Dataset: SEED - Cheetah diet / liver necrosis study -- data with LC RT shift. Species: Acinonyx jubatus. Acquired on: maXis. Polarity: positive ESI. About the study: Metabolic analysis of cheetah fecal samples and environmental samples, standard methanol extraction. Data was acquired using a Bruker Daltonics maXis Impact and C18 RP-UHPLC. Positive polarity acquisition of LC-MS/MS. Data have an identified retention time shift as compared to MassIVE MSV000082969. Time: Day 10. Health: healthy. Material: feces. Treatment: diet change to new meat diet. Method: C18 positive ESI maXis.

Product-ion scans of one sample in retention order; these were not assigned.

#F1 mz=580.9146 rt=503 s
```
175.132,"40";
331.210,"30";
389.249,"61";
447.291,"100";
505.334,"35";
563.377,"31";
578.664,"26"
```

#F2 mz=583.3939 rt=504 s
```
389.251,"1";
505.331,"1";
583.394,"100"
```

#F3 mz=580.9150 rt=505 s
```
117.094,"51";
175.131,"81";
331.216,"46";
389.246,"100"
```

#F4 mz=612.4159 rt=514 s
```
331.204,"1";
447.285,"1";
612.414,"100"
```

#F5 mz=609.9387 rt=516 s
```
117.092,"72";
389.248,"82";
447.293,"100";
505.324,"73";
563.379,"99"
```

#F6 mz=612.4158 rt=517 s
```
175.133,"1";
371.235,"1";
447.296,"1";
612.415,"100"
```

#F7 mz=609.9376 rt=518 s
```
184.893,"85";
254.851,"69";
389.256,"97";
563.383,"100"
```

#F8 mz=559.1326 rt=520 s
```
184.885,"4";
223.063,"5";
225.045,"5";
281.052,"4";
287.006,"4";
300.065,"3";
301.061,"6";
355.067,"4";
357.071,"8";
359.063,"4";
361.032,"5";
559.131,"100"
```

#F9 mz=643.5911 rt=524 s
```
121.012,"6";
137.007,"10";
153.005,"5";
171.017,"4";
172.015,"4";
391.304,"5";
641.437,"100";
641.818,"3";
641.938,"40";
643.595,"4"
```

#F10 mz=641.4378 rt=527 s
```
117.096,"1";
121.015,"3";
137.010,"2";
153.003,"2";
171.013,"2";
331.214,"1";
391.306,"3";
392.308,"1";
448.296,"1";
505.341,"2";
563.391,"1";
641.436,"100"
```

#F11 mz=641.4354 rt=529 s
```
121.015,"3";
137.008,"2";
139.024,"1";
153.005,"2";
171.015,"2";
391.302,"3";
429.299,"1";
447.297,"1";
505.327,"1";
641.436,"100"
```

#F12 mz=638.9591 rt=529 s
```
117.092,"62";
233.179,"46";
331.210,"38";
389.249,"100";
505.339,"36";
506.339,"34";
563.382,"48";
621.425,"43"
```

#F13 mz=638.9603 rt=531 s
```
137.008,"62";
153.004,"100";
171.014,"59";
391.297,"64";
447.291,"67";
505.340,"55";
621.431,"54"
```

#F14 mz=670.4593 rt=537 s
```
121.014,"4";
137.010,"5";
171.014,"7";
419.332,"3";
670.457,"100"
```

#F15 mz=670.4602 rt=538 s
```
121.015,"2";
153.005,"1";
175.136,"1";
197.117,"1";
391.312,"2";
670.458,"100"
```

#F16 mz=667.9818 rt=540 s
```
137.011,"49";
153.005,"53";
155.020,"50";
311.293,"49";
389.250,"49";
391.306,"92";
420.324,"49";
447.293,"77";
497.282,"43";
498.294,"53";
505.330,"61";
563.377,"100";
622.417,"41";
643.591,"56"
```

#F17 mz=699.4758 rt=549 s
```
696.649,"4";
699.477,"100"
```

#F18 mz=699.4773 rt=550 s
```
171.013,"2";
311.296,"2";
447.292,"2";
643.591,"2";
699.478,"100"
```

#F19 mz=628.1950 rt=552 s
```
223.064,"43";
225.045,"28";
267.000,"12";
281.052,"20";
285.009,"35";
299.065,"31";
300.063,"14";
301.060,"12";
355.072,"100";
356.071,"38";
357.070,"17";
359.031,"14";
371.104,"18";
372.104,"16"
```

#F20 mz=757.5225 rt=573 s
```
284.820,"5";
757.518,"100"
```

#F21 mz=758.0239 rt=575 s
```
284.815,"8";
505.346,"5";
758.020,"100"
```

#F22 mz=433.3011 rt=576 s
```
164.985,"40";
179.002,"100";
180.982,"30";
194.997,"87";
196.985,"13";
197.011,"40";
198.990,"34";
210.991,"34";
213.008,"46";
214.988,"39";
229.004,"61";
230.001,"13";
247.011,"18";
267.090,"15"
```

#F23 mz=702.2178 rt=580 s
```
223.064,"46";
224.066,"14";
225.043,"28";
281.052,"15";
285.009,"20";
299.064,"38";
341.020,"23";
355.071,"100";
356.072,"34";
357.070,"25";
359.029,"43";
371.103,"37";
429.088,"16";
445.126,"12"
```

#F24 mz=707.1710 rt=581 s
```
223.064,"3";
225.042,"2";
225.064,"2";
285.011,"3";
287.009,"2";
299.062,"2";
355.069,"5";
356.071,"4";
357.069,"7";
361.028,"3";
371.101,"2";
373.100,"3";
431.089,"2";
707.171,"100"
```

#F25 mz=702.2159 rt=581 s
```
223.064,"32";
225.047,"15";
266.999,"14";
281.052,"13";
285.011,"23";
299.062,"39";
341.018,"21";
355.071,"100";
356.073,"22";
357.070,"17";
359.033,"23";
360.029,"10";
371.102,"18";
429.088,"28"
```

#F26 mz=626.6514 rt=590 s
```
190.903,"11";
289.952,"4";
290.931,"6";
394.978,"7";
477.992,"5";
479.994,"4";
540.008,"9";
541.010,"18";
542.007,"5";
559.026,"8";
622.024,"7";
623.034,"100";
624.034,"83";
625.040,"9"
```

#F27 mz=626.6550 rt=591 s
```
190.901,"6";
212.923,"5";
331.952,"4";
415.975,"4";
477.005,"5";
477.996,"6";
478.995,"8";
541.015,"13";
542.016,"8";
543.024,"5";
559.021,"4";
623.033,"100";
624.036,"60";
625.035,"7"
```

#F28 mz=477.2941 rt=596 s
```
80.949,"5";
91.055,"5";
137.009,"5";
147.120,"10";
177.009,"5";
251.047,"5";
253.044,"100";
254.046,"17";
271.054,"9";
307.116,"7";
309.107,"69";
310.112,"15";
365.168,"44";
366.169,"5"
```

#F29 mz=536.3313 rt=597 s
```
253.043,"56";
281.296,"15";
282.280,"100";
283.287,"16";
299.307,"22";
309.106,"76";
310.108,"14";
327.117,"6";
336.805,"5";
365.168,"79";
366.172,"21";
383.177,"6";
421.232,"16";
499.280,"18"
```

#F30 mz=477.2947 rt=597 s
```
121.014,"7";
137.011,"5";
147.117,"10";
171.020,"5";
184.890,"5";
251.049,"12";
253.044,"100";
254.053,"8";
309.108,"41";
310.109,"17";
363.172,"8";
365.170,"21"
```

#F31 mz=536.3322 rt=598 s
```
253.045,"35";
281.294,"17";
282.279,"100";
283.286,"21";
299.306,"29";
309.107,"37";
310.109,"9";
318.796,"7";
363.791,"7";
365.168,"56";
366.171,"10";
381.796,"6";
421.227,"6";
499.282,"10"
```

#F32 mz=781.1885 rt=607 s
```
223.067,"4";
286.016,"3";
299.059,"8";
355.069,"13";
356.067,"12";
357.069,"8";
358.072,"4";
359.034,"7";
360.028,"4";
371.099,"5";
372.106,"4";
373.096,"4";
431.086,"3";
781.189,"100"
```

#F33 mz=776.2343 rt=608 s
```
223.065,"29";
267.001,"15";
281.053,"19";
285.012,"15";
299.063,"45";
341.018,"18";
355.072,"100";
356.072,"22";
357.071,"23";
359.029,"25";
360.031,"13";
371.103,"30";
372.103,"13";
429.090,"29"
```

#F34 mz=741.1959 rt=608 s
```
147.066,"25";
149.045,"41";
167.057,"26";
221.085,"19";
225.043,"18";
239.096,"30";
281.052,"58";
299.062,"100";
300.063,"23";
341.020,"29";
355.071,"20";
359.028,"52";
360.029,"26";
415.036,"27"
```

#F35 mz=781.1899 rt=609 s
```
223.064,"13";
281.053,"9";
285.013,"7";
299.062,"9";
300.061,"6";
301.059,"8";
355.072,"16";
356.072,"14";
357.071,"15";
358.070,"6";
359.030,"7";
371.101,"6";
373.100,"6";
781.190,"100"
```

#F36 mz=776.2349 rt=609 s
```
223.064,"33";
281.052,"17";
285.011,"24";
297.083,"14";
299.063,"36";
300.064,"15";
355.070,"100";
356.070,"34";
357.065,"16";
359.031,"29";
371.103,"33";
372.104,"13";
429.087,"18";
445.121,"11"
```

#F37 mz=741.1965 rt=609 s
```
147.066,"27";
149.045,"40";
167.055,"50";
221.084,"30";
225.043,"31";
239.095,"45";
281.053,"50";
283.051,"21";
299.061,"100";
300.064,"42";
341.017,"34";
359.030,"59";
360.031,"21";
415.034,"29"
```

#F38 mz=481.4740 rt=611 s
```
225.237,"20";
226.217,"100";
227.223,"35";
243.241,"17";
281.300,"5";
282.280,"92";
283.289,"14";
284.291,"5";
299.308,"14"
```

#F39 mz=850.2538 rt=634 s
```
223.064,"26";
281.051,"16";
285.011,"13";
299.064,"34";
355.071,"100";
356.072,"30";
357.069,"19";
359.030,"24";
371.102,"37";
372.100,"9";
373.097,"12";
429.088,"27";
430.092,"10";
445.122,"9"
```

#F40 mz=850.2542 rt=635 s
```
223.065,"24";
281.054,"11";
285.010,"14";
299.062,"25";
341.023,"15";
355.072,"100";
356.071,"32";
357.069,"20";
359.029,"30";
371.101,"42";
372.103,"22";
429.091,"31";
430.090,"11";
445.122,"14"
```

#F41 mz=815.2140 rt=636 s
```
149.047,"17";
167.053,"11";
221.087,"27";
239.096,"35";
281.052,"31";
285.010,"23";
286.010,"10";
299.064,"46";
300.064,"20";
355.068,"100";
356.072,"31";
357.067,"13";
359.028,"20";
415.036,"18"
```

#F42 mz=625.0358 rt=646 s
```
331.955,"1";
393.972,"2";
413.977,"1";
415.973,"1";
455.991,"2";
475.995,"2";
477.991,"4";
540.008,"11";
541.010,"1";
558.018,"4";
622.030,"100";
623.032,"18"
```

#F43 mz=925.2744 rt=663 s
```
223.065,"20";
281.053,"20";
299.065,"21";
341.020,"15";
355.070,"100";
356.073,"38";
357.069,"16";
359.028,"32";
371.102,"44";
429.088,"34";
430.086,"15";
445.122,"17";
922.012,"62";
923.022,"17"
```

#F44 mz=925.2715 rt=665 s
```
223.064,"14";
285.011,"15";
299.061,"23";
355.072,"100";
356.072,"30";
357.072,"18";
359.030,"28";
360.032,"13";
371.102,"44";
429.088,"34";
430.092,"17";
431.087,"11";
922.013,"89";
923.018,"25"
```

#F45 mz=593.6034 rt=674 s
```
115.965,"10";
117.959,"6";
179.005,"7";
267.089,"7";
309.326,"23";
310.311,"100";
311.314,"25";
327.336,"19";
433.298,"21";
434.301,"6"
```

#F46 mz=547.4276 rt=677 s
```
115.965,"47";
117.960,"48";
167.035,"29";
194.996,"33";
247.009,"31";
494.005,"47";
545.495,"100"
```

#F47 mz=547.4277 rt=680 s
```
115.964,"93";
117.959,"100";
157.011,"37";
179.003,"43";
194.998,"35";
298.349,"40"
```

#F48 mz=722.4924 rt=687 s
```
439.204,"10";
440.211,"3";
495.265,"52";
496.272,"20";
551.328,"71";
552.333,"26";
553.332,"6";
607.390,"68";
608.398,"22";
609.400,"4";
663.453,"39";
664.462,"19";
685.437,"100";
686.439,"32"
```

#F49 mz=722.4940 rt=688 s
```
439.197,"11";
440.207,"4";
495.268,"51";
496.273,"15";
497.273,"3";
551.329,"51";
552.333,"19";
607.391,"41";
608.396,"19";
609.401,"3";
663.456,"30";
664.459,"11";
685.436,"100";
686.441,"30"
```

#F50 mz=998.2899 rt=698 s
```
223.064,"22";
281.052,"13";
299.063,"47";
341.016,"11";
355.071,"100";
356.070,"32";
359.030,"27";
371.101,"48";
372.101,"22";
373.109,"14";
415.035,"11";
429.091,"37";
431.087,"15";
445.118,"28"
```

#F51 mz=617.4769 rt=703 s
```
331.951,"10";
351.958,"11";
393.972,"19";
413.980,"17";
415.974,"7";
455.993,"26";
457.981,"9";
475.998,"13";
477.989,"24";
540.007,"72";
558.012,"22";
559.519,"100";
560.522,"35";
615.579,"21"
```

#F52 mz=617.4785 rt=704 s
```
331.953,"13";
351.962,"8";
393.970,"18";
413.984,"10";
415.974,"13";
455.989,"18";
457.986,"8";
475.997,"25";
477.987,"33";
540.009,"85";
558.020,"34";
559.520,"100";
560.521,"31";
615.579,"31"
```

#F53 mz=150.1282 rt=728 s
```
94.066,"32";
98.084,"28";
107.073,"100";
110.083,"47";
111.093,"36";
122.095,"80";
123.098,"43";
125.108,"48";
135.106,"27";
148.085,"37";
150.125,"63"
```
